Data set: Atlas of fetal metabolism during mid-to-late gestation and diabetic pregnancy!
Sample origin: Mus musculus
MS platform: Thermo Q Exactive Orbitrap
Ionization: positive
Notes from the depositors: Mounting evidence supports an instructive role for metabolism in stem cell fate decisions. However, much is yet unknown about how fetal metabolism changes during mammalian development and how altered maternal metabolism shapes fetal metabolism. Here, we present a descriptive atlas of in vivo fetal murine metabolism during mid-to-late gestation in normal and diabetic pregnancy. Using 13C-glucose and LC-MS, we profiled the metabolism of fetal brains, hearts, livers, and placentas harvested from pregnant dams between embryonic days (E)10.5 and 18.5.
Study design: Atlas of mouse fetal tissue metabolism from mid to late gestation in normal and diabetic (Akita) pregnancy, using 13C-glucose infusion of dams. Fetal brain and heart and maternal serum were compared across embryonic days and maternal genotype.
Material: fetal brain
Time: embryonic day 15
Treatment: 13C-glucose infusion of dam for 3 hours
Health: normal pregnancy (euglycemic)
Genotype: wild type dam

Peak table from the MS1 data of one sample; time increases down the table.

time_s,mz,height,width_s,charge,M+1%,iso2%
740,315.186,7.1e4,13,-,-,-
740,251.134,6.7e4,20,-,-,-
740,210.108,5.2e4,20,-,-,-
740,399.143,4.3e4,120,-,-,-
740,267.112,4.2e4,17,-,-,-
740,317.217,3.9e4,17,-,-,-
740,340.188,3.9e4,24,-,-,-
740,267.071,3.4e4,14,-,-,-
740,337.168,3.2e4,13,-,-,-
740,423.181,3.1e4,20,-,-,-
740,226.085,3.1e4,20,-,-,-
740,207.091,2.4e4,37,-,-,-
740,186.112,1.2e4,133,-,-,-
743,147.094,1.9e5,23,1,16,-
743,147.064,1.7e5,27,-,-,-
743,147.107,1.4e5,20,-,-,-
743,147.125,9.2e4,13,-,-,-
743,147.103,6.2e4,16,-,-,-
743,512.146,6.1e4,33,-,-,-
743,147.101,5.1e4,31,-,-,-
743,147.128,4.5e4,27,-,-,-
743,212.115,4.3e4,20,-,-,-
743,260.171,4.2e4,27,-,-,-
743,636.254,2.3e4,24,-,-,-
743,74.023,1.6e4,47,-,-,-
743,225.089,1.3e4,31,-,-,-
743,262.143,1.2e4,459,-,-,-
743,384.219,1.1e4,60,-,-,-
743,150.026,7.9e3,45,-,-,-
743,392.286,7.6e3,73,-,-,-
746,191.102,2.0e5,23,1,10,-
746,490.164,1.7e5,30,1,20,-
746,84.081,1.3e5,20,-,-,-
746,212.061,1.3e5,40,-,-,-
746,129.102,8.7e4,27,1,12,-
746,212.014,4.5e4,34,-,-,-
746,212.078,3.4e4,57,-,-,-
746,385.243,3.1e4,27,-,-,-
746,710.362,3.0e4,16,-,-,-
746,204.134,2.9e4,23,-,-,-
746,621.818,2.5e4,34,-,-,-
746,827.195,1.9e4,20,-,-,-
746,186.123,1.8e4,64,-,-,-
746,491.150,1.8e4,23,-,-,-
746,129.091,1.2e4,47,-,-,-
746,164.091,1.1e4,496,-,-,-
746,200.200,9.4e3,31,-,-,-
750,147.161,1.7e5,20,-,-,-
750,147.066,1.3e5,20,-,-,-
750,194.044,1.2e5,20,-,-,-
750,256.164,1.2e5,595,-,-,-
750,152.047,1.1e5,320,-,-,-
750,147.104,8.5e4,23,-,-,-
750,679.267,7.3e4,17,1,26,-
750,681.099,7.3e4,20,1,25,-
750,212.124,5.4e4,23,-,-,-
750,811.221,5.2e4,20,1,48,-
750,73.902,5.0e4,13,-,-,-
750,147.097,4.0e4,24,-,-,-
750,367.133,3.8e4,23,-,-,-
750,643.143,3.7e4,14,-,-,-
750,130.049,3.5e4,30,-,-,-
750,80.518,3.1e4,20,-,-,-
750,129.017,2.9e4,17,-,-,-
750,935.353,2.8e4,13,-,-,-
750,240.049,2.5e4,17,-,-,-
750,212.069,2.5e4,44,-,-,-
750,957.330,2.5e4,13,-,-,-
750,112.076,2.2e4,37,-,-,-
750,176.033,1.8e4,17,-,-,-
750,546.157,1.8e4,13,-,-,-
750,386.073,1.6e4,23,-,-,-
750,688.110,1.6e4,20,-,-,-
750,166.049,1.5e4,27,-,-,-
750,710.505,1.5e4,47,-,-,-
750,439.209,1.3e4,20,-,-,-
750,142.122,1.0e4,154,-,-,-
750,354.283,9.9e3,84,-,-,-
753,276.070,1.7e5,20,1,14,-
753,492.181,1.5e5,17,1,22,-
753,286.055,1.2e5,20,-,-,-
753,212.130,1.2e5,27,-,-,-
753,986.193,1.0e5,14,1,43,-
753,322.060,9.2e4,17,-,-,-
753,213.094,9.1e4,60,-,-,-
753,212.055,8.9e4,17,-,-,-
753,322.095,8.9e4,17,-,-,-
753,258.060,8.4e4,20,-,-,-
753,353.118,8.3e4,20,-,-,-
753,322.142,7.3e4,17,-,-,-
753,212.176,6.9e4,33,-,-,-
753,147.136,6.8e4,17,-,-,-
753,533.162,6.3e4,23,1,24,-
753,276.195,5.3e4,592,-,-,-
753,212.135,4.2e4,20,-,-,-
753,410.175,3.8e4,17,-,-,-
753,212.051,3.7e4,33,-,-,-
753,506.127,3.0e4,30,-,-,-
753,981.240,2.9e4,14,1,57,-
753,193.133,2.8e4,78,-,-,-
753,216.631,2.7e4,23,-,-,-
753,322.152,2.7e4,17,-,-,-
753,321.994,2.3e4,17,-,-,-
753,468.297,2.0e4,13,-,-,-
753,87.007,1.7e4,14,-,-,-
753,290.268,1.6e4,322,-,-,-
753,201.112,1.5e4,34,-,-,-
753,238.179,1.5e4,426,-,-,-
753,111.007,1.4e4,23,-,-,-
753,262.049,1.2e4,30,-,-,-
753,211.848,1.1e4,30,-,-,-
753,212.340,1.1e4,67,-,-,-
753,252.137,9.5e3,31,-,-,-
753,172.169,8.8e3,294,-,-,-
757,147.159,1.3e5,30,-,-,-
757,251.159,9.3e4,23,1,24,-
757,174.123,6.7e4,23,-,-,-
757,228.195,6.1e4,542,-,-,-
757,257.179,5.2e4,23,-,-,-
757,322.091,4.3e4,24,-,-,-
757,571.118,4.1e4,23,-,-,-
757,229.154,3.7e4,33,-,-,-
757,490.149,3.4e4,30,-,-,-
757,147.122,3.0e4,27,-,-,-
757,160.075,2.9e4,43,-,-,-
757,123.594,2.4e4,23,-,-,-
757,876.211,2.4e4,23,-,-,-
757,492.138,2.3e4,26,-,-,-
757,247.177,2.2e4,33,-,-,-
757,128.070,1.6e4,54,-,-,-
757,567.248,1.5e4,14,-,-,-
757,703.076,1.5e4,20,-,-,-
757,217.081,1.2e4,78,-,-,-
757,300.201,9.4e3,41,-,-,-
757,200.164,9.2e3,491,-,-,-
757,353.205,9.0e3,98,-,-,-
760,212.105,9.6e4,64,-,-,-
760,385.071,7.6e4,33,-,-,-
760,687.109,6.3e4,30,-,-,-
760,177.102,3.5e4,33,-,-,-
760,212.111,2.7e4,57,-,-,-
760,162.076,1.3e4,159,-,-,-
760,442.021,1.2e4,20,-,-,-
760,112.051,9.7e3,117,-,-,-
760,394.188,9.0e3,91,-,-,-
760,154.086,8.4e3,44,-,-,-
760,216.122,8.1e3,401,-,-,-
764,366.039,1.3e5,27,1,12,-
764,212.010,3.7e4,78,-,-,-
764,401.048,3.4e4,33,-,-,-
764,382.199,3.0e4,40,-,-,-
764,382.013,1.7e4,30,-,-,-
764,202.106,8.6e3,360,-,-,-
764,201.159,8.6e3,149,-,-,-
767,300.194,3.2e4,40,-,-,-
767,407.053,3.1e4,33,-,-,-
767,236.072,3.1e4,484,-,-,-
767,388.021,2.9e4,20,-,-,-
767,363.045,1.2e4,13,-,-,-
767,267.071,1.1e4,16,-,-,-
767,258.109,1.1e4,20,-,-,-
767,267.058,7.6e3,13,-,-,-
770,175.143,1.3e5,20,-,-,-
770,191.076,9.6e4,23,-,-,-
770,175.096,7.7e4,16,1,11,-
770,175.055,7.0e4,16,-,-,-
770,212.064,5.0e4,20,-,-,-
770,423.030,1.7e4,20,-,-,-
770,289.052,1.5e4,23,-,-,-
770,212.140,1.2e4,60,-,-,-
770,462.144,1.0e4,618,-,-,-
770,192.159,1.0e4,27,-,-,-
770,206.102,9.3e3,301,-,-,-
770,182.117,6.5e3,20,-,-,-
773,175.135,6.4e4,17,-,-,-
773,175.087,5.0e4,20,-,-,-
773,175.138,4.6e4,13,-,-,-
773,175.100,4.1e4,20,-,-,-
773,212.117,3.4e4,27,-,-,-
773,157.169,2.4e4,81,-,-,-
773,249.066,2.0e4,20,-,-,-
773,231.069,1.9e4,23,-,-,-
773,266.078,1.5e4,20,-,-,-
773,570.996,1.3e4,75,-,-,-
773,368.194,9.9e3,20,-,-,-
773,225.051,8.6e3,17,-,-,-
777,158.092,1.5e5,30,1,6,-
777,130.097,2.9e4,27,-,-,-
777,213.074,2.5e4,24,-,-,-
777,253.095,2.0e4,30,-,-,-
777,157.108,1.4e4,24,-,-,-
777,242.157,1.1e4,179,-,-,-
777,617.820,1.0e4,43,-,-,-
777,370.232,1.0e4,199,-,-,-
777,117.102,9.4e3,37,-,-,-
777,392.286,8.0e3,34,-,-,-
777,529.969,7.0e3,14,-,-,-
780,238.114,6.8e4,27,-,-,-
780,349.229,6.8e4,17,-,-,-
780,219.108,5.1e4,27,-,-,-
